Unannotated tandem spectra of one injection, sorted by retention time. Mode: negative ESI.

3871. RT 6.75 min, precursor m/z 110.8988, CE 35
(50.077 887);(53.266 901);(55.461 837);(64.732 964);(103.960 1000)

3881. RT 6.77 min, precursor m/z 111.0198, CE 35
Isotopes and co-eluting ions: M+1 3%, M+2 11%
(54.892 290);(55.026 310);(79.094 295);(81.996 304);(85.088 318);(111.019 1000)

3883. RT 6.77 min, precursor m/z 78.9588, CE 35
(51.011 144);(56.264 124);(69.241 128);(78.959 1000)

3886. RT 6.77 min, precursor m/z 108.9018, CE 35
(54.259 847);(58.125 987);(58.495 937);(69.722 853);(73.234 1000);(73.319 910);(102.400 935)

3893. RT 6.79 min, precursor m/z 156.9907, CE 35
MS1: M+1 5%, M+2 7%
(59.014 1000)

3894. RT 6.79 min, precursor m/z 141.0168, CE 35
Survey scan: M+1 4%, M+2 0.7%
(59.014 1000)

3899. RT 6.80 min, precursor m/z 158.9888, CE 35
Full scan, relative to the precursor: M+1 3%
(59.014 1000);(61.018 54)

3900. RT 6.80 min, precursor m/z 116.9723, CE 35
(59.013 1000);(73.029 557);(75.008 402);(76.886 322);(99.925 974)

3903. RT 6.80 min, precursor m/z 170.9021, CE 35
(58.966 59);(78.959 1000);(96.969 344);(99.977 55);(103.959 56);(136.041 51)

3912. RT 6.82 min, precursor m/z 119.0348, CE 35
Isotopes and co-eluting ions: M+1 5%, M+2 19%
(59.014 1000)

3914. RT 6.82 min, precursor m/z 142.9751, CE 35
(59.014 1000)

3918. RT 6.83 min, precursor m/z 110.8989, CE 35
(58.450 962);(70.605 929);(84.437 1000)

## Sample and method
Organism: Vibrio cholerae
Instrument: Thermo Fusion Orbitrap
Strain: N16961 background
Material: bacterial cells
Method: hilic neg
Dataset: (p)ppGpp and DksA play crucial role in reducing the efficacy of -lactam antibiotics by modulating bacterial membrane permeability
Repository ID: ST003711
